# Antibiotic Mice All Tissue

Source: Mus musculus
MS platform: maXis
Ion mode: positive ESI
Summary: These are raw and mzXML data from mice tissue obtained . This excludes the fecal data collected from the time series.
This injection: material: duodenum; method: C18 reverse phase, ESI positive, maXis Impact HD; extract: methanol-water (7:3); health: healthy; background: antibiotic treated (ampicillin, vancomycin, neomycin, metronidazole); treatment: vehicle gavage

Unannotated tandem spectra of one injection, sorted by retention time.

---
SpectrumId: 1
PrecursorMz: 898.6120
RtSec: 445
masses: [104.1064, 487.2776, 488.2811, 546.3520, 547.3559, 548.3572]
heights: [184, 203, 48, 999, 275, 58]

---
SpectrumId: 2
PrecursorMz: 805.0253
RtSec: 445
masses: [104.1079, 184.0738, 524.3846, 543.8624, 546.3497, 547.3527]
heights: [298, 999, 57, 42, 383, 138]

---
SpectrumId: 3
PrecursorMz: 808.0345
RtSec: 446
masses: [104.1078, 116.0687, 173.1264, 184.0747, 216.0582, 313.2791, 487.2961, 524.3585, 546.3558, 547.3477]
heights: [246, 47, 58, 999, 45, 58, 50, 75, 639, 171]

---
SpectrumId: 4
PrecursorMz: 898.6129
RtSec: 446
masses: [104.1068, 487.2777, 488.2811, 546.3533, 547.3564, 548.3609]
heights: [226, 148, 83, 999, 232, 72]

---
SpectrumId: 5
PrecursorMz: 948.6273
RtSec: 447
masses: [104.1091, 184.0731, 466.3284, 482.3326, 488.3079, 524.3719, 525.3779, 526.3671, 546.3569]
heights: [46, 236, 69, 89, 45, 999, 198, 51, 53]

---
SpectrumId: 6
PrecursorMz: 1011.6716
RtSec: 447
masses: [104.1069, 184.0779, 487.2854, 524.3875, 525.3723, 526.3912, 546.3477, 547.3561, 548.3514]
heights: [387, 54, 84, 116, 48, 41, 999, 302, 91]

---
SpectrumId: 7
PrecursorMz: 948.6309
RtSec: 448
masses: [104.1061, 184.0733, 506.3622, 524.3682, 525.3696, 526.3712, 546.3353, 546.3690]
heights: [153, 166, 69, 999, 241, 63, 52, 76]

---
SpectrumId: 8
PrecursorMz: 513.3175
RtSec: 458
masses: [81.0719, 95.0872, 97.1040, 98.9790, 104.1054, 109.0947, 110.1067, 123.1191, 124.9958, 150.0734, 155.0093, 163.1416, 173.0178, 175.0317, 184.0354, 184.0723, 235.0815, 341.3009, 342.2336, 342.3069, 343.3157, 510.3361]
heights: [56, 51, 45, 105, 381, 45, 52, 64, 88, 54, 398, 48, 67, 49, 60, 785, 54, 999, 52, 194, 68, 45]

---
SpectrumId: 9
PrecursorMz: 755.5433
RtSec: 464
masses: [184.0729, 377.2679, 378.2712, 401.2663, 402.2704]
heights: [396, 210, 48, 999, 256]

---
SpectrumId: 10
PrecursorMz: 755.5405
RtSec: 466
masses: [119.0868, 131.0856, 133.1026, 135.1167, 157.1021, 161.1312, 171.1162, 184.0719, 185.0761, 185.1281, 189.1281, 189.1622, 199.1463, 203.1438, 203.1777, 269.2233, 287.2371, 288.2398, 377.2616, 379.2818, 401.2633, 402.2679]
heights: [46, 45, 60, 44, 46, 43, 52, 999, 47, 50, 45, 76, 43, 48, 134, 182, 268, 43, 78, 63, 661, 154]

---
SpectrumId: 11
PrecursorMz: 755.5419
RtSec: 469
masses: [184.0747, 185.0795, 377.2740, 401.2652, 402.2744]
heights: [999, 67, 186, 408, 129]

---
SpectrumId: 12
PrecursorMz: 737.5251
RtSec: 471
masses: [122.0274, 245.2266, 246.2304, 263.2367, 264.2400, 335.1666, 337.2730, 377.2679, 378.2699, 379.2742, 380.2778, 384.2599, 409.1734, 409.2072, 411.2048, 412.2096, 413.2034]
heights: [49, 111, 42, 344, 79, 43, 92, 544, 999, 686, 148, 90, 44, 120, 159, 69, 43]

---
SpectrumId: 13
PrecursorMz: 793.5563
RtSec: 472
masses: [155.0059, 183.0422, 184.0420, 184.0749, 186.0808, 194.2036, 201.0431, 209.0903, 211.1487, 313.2739, 313.3142, 314.2770, 337.1942, 337.2577, 339.2864, 377.2715, 421.2610, 438.2940, 439.2148, 439.3123, 605.5682, 651.5392]
heights: [95, 999, 92, 467, 92, 55, 129, 60, 55, 427, 73, 135, 64, 106, 83, 81, 78, 55, 82, 68, 65, 126]

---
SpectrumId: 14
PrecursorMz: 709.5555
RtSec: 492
masses: [184.0744, 353.2651, 354.2686, 377.2662, 378.2681, 379.2818, 380.2871]
heights: [88, 999, 221, 393, 116, 650, 148]

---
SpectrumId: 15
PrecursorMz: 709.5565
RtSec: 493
masses: [353.2651, 354.2683, 377.2657, 379.2808, 380.2845]
heights: [999, 204, 53, 762, 174]

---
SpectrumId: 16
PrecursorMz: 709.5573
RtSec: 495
masses: [184.0714, 353.2651, 354.2690, 379.2790, 380.2829]
heights: [61, 999, 184, 737, 190]

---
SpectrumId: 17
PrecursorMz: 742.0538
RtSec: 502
masses: [184.0710, 265.2270, 265.2511, 266.2524, 337.2851, 339.2965, 357.3040, 379.2844, 380.2838, 381.2887, 382.2923, 385.2693, 386.2617, 413.2201, 439.3202, 599.4899, 599.5251, 601.5247, 602.5223, 603.4682, 603.5322, 604.5416]
heights: [292, 74, 120, 92, 70, 90, 113, 478, 908, 805, 385, 211, 81, 199, 118, 158, 206, 322, 157, 130, 999, 243]

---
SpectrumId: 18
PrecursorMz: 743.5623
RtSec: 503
masses: [95.0872, 111.1199, 165.1717, 184.0714, 263.2418, 265.2511, 267.2677, 337.2757, 355.1940, 381.2832, 385.2667, 405.2830, 413.2176, 599.4926, 601.5099, 602.5178, 603.5332, 604.4879, 604.5350, 741.5038, 741.5467, 743.5574]
heights: [70, 51, 49, 502, 143, 132, 146, 104, 51, 107, 52, 64, 80, 69, 116, 122, 593, 75, 339, 75, 104, 999]

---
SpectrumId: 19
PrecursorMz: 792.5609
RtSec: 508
masses: [146.9818, 154.9798, 179.0841, 181.9527, 184.0719, 185.0759, 263.1472, 283.9813, 319.2308, 335.2637, 337.2824, 338.2679, 379.2827, 455.2159, 457.2309, 458.2276, 480.2653, 487.3238, 640.4946, 651.5349, 652.5497, 782.6001]
heights: [117, 61, 53, 61, 999, 255, 65, 58, 54, 59, 139, 77, 61, 64, 186, 183, 53, 61, 59, 65, 73, 53]

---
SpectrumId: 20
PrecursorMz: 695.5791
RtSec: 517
masses: [127.0514, 205.0218, 339.2857, 340.2898, 377.2653, 378.2662, 379.2798, 380.2861, 380.3256, 477.2396]
heights: [54, 59, 999, 232, 479, 227, 981, 170, 60, 59]

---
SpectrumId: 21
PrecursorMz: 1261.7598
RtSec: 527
masses: [186.0754, 204.0850, 366.1377, 367.1425]
heights: [67, 184, 999, 148]

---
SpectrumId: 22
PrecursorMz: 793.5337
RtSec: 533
masses: [104.1046, 146.9800, 184.0737, 185.0728, 194.1124, 226.2148, 337.2634, 338.2844, 355.2773, 407.3192, 455.2245, 457.2397, 462.2594, 463.2865, 480.2743, 481.2979, 482.2661, 605.5425, 650.5258, 651.5355, 678.4694, 745.4930]
heights: [49, 94, 999, 41, 42, 41, 83, 41, 49, 154, 51, 133, 68, 51, 127, 55, 48, 42, 64, 44, 45, 46]

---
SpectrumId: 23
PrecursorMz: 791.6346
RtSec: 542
masses: [126.0214, 184.0352, 184.0731, 185.0774, 195.0033, 337.2740, 338.2881, 407.3082, 408.3177, 457.2292, 462.2653, 605.5460, 649.5123, 651.5413]
heights: [52, 62, 999, 72, 48, 222, 45, 235, 63, 175, 55, 62, 70, 44]

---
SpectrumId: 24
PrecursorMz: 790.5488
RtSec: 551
masses: [92.0569, 105.0726, 117.0938, 184.0733, 185.0691, 263.2401, 264.2362, 337.2748, 338.2167, 338.2816, 457.2395, 458.2423, 462.2679, 480.2794, 578.3490, 597.5031, 599.5137, 605.5594, 606.5568, 649.4979, 650.5046, 652.5222]
heights: [58, 66, 61, 999, 112, 74, 77, 352, 51, 56, 87, 70, 66, 72, 72, 51, 50, 49, 54, 71, 54, 86]

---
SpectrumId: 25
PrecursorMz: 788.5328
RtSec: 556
masses: [184.0721, 185.0752, 186.0773, 337.2704]
heights: [999, 116, 49, 140]

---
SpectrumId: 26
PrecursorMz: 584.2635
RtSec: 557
masses: [286.1290, 299.1382, 300.1411]
heights: [149, 999, 171]

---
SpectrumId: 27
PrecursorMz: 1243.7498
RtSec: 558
masses: [186.0717, 204.0853, 205.0893, 366.1378, 367.1410]
heights: [49, 157, 41, 999, 185]

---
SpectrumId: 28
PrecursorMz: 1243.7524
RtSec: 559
masses: [186.0759, 204.0818, 366.1396, 367.1401]
heights: [48, 110, 999, 162]

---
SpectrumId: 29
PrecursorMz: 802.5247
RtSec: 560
masses: [146.9807, 184.0731, 337.2698, 599.5040, 621.4822, 622.4877, 745.4819]
heights: [224, 999, 63, 41, 90, 68, 114]

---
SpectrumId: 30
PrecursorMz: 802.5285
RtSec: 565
masses: [126.0234, 146.9837, 184.0731, 480.2903, 621.4890, 745.4833, 746.4885]
heights: [94, 115, 999, 66, 140, 54, 53]

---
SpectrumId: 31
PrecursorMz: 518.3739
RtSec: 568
masses: [135.1218, 147.1194, 184.0781, 249.0663, 305.1290, 306.1356, 361.1935, 362.1957, 363.2118, 393.3408, 417.2582, 418.2556, 419.2520, 473.3180]
heights: [50, 54, 53, 94, 429, 80, 999, 313, 65, 54, 292, 130, 52, 68]

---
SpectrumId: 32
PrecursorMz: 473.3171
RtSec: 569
masses: [249.0255, 249.0660, 250.0696, 305.1273, 306.1338, 361.1880, 362.1924]
heights: [131, 805, 117, 999, 187, 627, 197]

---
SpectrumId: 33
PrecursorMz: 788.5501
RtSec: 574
masses: [184.0293, 184.0729, 185.0774, 186.0780, 335.2569, 337.2746, 338.2691, 604.5459, 608.5845]
heights: [57, 999, 126, 62, 76, 263, 40, 41, 43]

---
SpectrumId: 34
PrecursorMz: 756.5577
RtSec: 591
masses: [184.0440, 184.0729, 756.5599]
heights: [64, 999, 962]

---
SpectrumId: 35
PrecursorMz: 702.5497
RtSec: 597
masses: [124.9991, 137.0875, 157.1129, 184.0718, 185.0716, 233.2344, 238.2464, 250.2475, 251.2546, 268.2726, 300.0671, 339.2959, 357.0727, 359.0148, 430.0774, 476.4886, 492.4771, 505.4777, 522.4910]
heights: [64, 58, 53, 999, 62, 50, 56, 303, 115, 49, 49, 60, 79, 58, 49, 45, 94, 59, 52]

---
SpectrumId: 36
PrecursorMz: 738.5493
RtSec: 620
masses: [114.0816, 117.0897, 164.0055, 175.1327, 184.0722, 185.1365, 268.2619, 282.2784, 330.2776, 469.3412, 484.3302, 555.5193, 599.5259, 715.4274, 738.5541]
heights: [27, 36, 21, 34, 79, 25, 28, 24, 25, 22, 26, 23, 27, 23, 999]

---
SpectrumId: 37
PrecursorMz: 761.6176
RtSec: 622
masses: [148.0015, 180.0986, 184.0421, 184.0722, 211.2019, 252.2551, 264.2683, 265.2706, 297.8792, 464.2810, 518.4785]
heights: [54, 72, 110, 999, 60, 56, 275, 69, 55, 56, 81]

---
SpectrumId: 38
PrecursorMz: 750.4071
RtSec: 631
masses: [117.0713, 133.0971, 134.0878, 142.9377, 158.0410, 181.0793, 385.1937, 385.2776, 386.2827, 414.2122, 709.3789, 710.3077, 710.3851, 711.3825, 712.3805]
heights: [43, 50, 48, 67, 43, 43, 48, 60, 46, 58, 999, 73, 515, 577, 155]

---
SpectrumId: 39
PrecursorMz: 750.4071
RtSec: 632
masses: [91.0532, 184.0709, 385.2809, 709.2907, 709.3771, 710.3789, 711.3751, 712.3795]
heights: [42, 50, 61, 51, 999, 442, 613, 129]

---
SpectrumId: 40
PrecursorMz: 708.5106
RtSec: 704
masses: [439.1996, 495.2186, 495.2653, 496.2691, 551.3294, 552.3325, 553.3316, 607.3925, 608.3995, 609.3857, 639.4954, 640.4883, 663.4564, 664.4598]
heights: [59, 50, 682, 203, 999, 283, 54, 766, 351, 71, 121, 87, 544, 214]

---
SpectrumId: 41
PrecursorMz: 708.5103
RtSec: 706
masses: [439.2003, 495.2647, 496.2678, 497.2742, 551.3284, 552.3299, 553.3317, 607.3907, 608.3921, 609.3970, 639.4918, 663.4529, 664.4581]
heights: [101, 700, 237, 48, 999, 412, 96, 789, 363, 57, 118, 473, 241]

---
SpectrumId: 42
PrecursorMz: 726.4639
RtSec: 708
masses: [685.4341, 686.4390, 687.4441]
heights: [999, 468, 121]

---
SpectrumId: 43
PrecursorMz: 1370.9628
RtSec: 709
masses: [663.4526, 664.4567, 665.4547, 708.3496, 708.4247, 708.5096, 709.5107, 710.5175]
heights: [257, 162, 48, 60, 65, 999, 484, 187]

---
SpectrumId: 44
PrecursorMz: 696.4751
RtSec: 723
masses: [111.0234, 135.0081, 137.0553, 158.9650, 187.8966, 560.3529, 560.4279, 560.5014, 561.5138, 562.5132, 653.3226, 654.3140, 655.2946, 655.3350]
heights: [65, 54, 48, 44, 44, 64, 56, 999, 311, 54, 252, 94, 84, 83]

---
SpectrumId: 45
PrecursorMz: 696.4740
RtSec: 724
masses: [268.9240, 283.2676, 295.0765, 334.8179, 394.2302, 560.4518, 560.5020, 561.5002, 562.5176, 637.2863, 653.3131, 654.3008, 654.3373, 655.3265]
heights: [43, 48, 44, 42, 51, 159, 999, 252, 57, 43, 330, 46, 97, 94]
